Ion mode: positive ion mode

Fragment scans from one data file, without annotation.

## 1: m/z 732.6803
184.0742 100
184.1091 7
185.0765 5

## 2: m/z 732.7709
184.0742 100
184.1091 7
185.0765 5

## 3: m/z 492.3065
346.3301 6
478.3318 2
492.3062 100

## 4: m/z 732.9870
184.0742 100
184.1091 7
185.0765 5

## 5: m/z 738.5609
184.1091 100
184.1815 26
186.0776 7
476.3163 7
496.3392 3
732.5530 14

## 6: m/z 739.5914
184.0742 100
184.1091 7
185.0765 5

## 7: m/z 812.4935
549.4815 58
572.4701 100
695.4599 95
696.4713 17
754.5302 49
755.5559 2

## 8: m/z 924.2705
223.0626 7
266.9983 36
268.9769 5
281.0494 24
341.0176 72
342.0233 12
355.0703 100
356.0753 4
429.0860 8
571.4683 23

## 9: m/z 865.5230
505.3452 6
550.4852 3
721.4824 5
737.4537 100
781.5535 12

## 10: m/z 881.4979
184.0752 12
578.5732 5
598.5013 79
722.4808 100
780.5566 52

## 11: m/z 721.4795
597.4830 100
597.5073 2
598.4760 12
598.5015 5

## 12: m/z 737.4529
184.1399 100

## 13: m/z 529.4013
184.0735 57
185.0753 2
504.3456 2
511.3885 20
522.3567 7
523.3608 1
529.4005 100

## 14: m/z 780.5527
575.5045 37
597.4872 100
721.4777 20
737.4501 2
780.5513 5

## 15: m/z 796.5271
575.5097 5
613.4686 3
737.4501 100
738.4688 14
796.5242 9

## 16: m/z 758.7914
184.0753 100
184.1097 7
184.1822 3
185.0772 7

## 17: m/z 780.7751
467.2498 4
575.5046 39
597.4873 100
721.4777 24

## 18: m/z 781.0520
575.5045 37
597.4872 100
721.4777 20
737.4501 2

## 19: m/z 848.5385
575.5040 23
597.4861 100
598.5062 2
721.4778 27
780.5511 15

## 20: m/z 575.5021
575.5021 100

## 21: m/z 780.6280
467.2498 4
575.5046 39
597.4873 100
721.4777 24
737.4476 4
737.4587 2

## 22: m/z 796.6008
575.5097 5
613.4686 3
737.4501 100
738.4688 14

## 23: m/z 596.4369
283.1722 100

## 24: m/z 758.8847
184.0749 100
184.1096 5
184.1821 2
185.0771 6

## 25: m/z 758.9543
184.0749 100
184.1096 5
184.1821 2
185.0771 6

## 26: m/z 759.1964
184.0749 100
184.1096 5
184.1821 2
185.0771 6

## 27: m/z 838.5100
504.3411 5
575.5013 35
597.4839 100
721.4760 49
780.5468 30

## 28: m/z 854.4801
575.5013 33
597.4839 100
598.4868 60
721.4760 49
780.5547 13

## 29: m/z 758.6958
184.0743 100
184.1092 6
184.1820 2
185.0768 6

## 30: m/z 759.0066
184.0743 100
184.1092 6
184.1820 2
185.0768 6
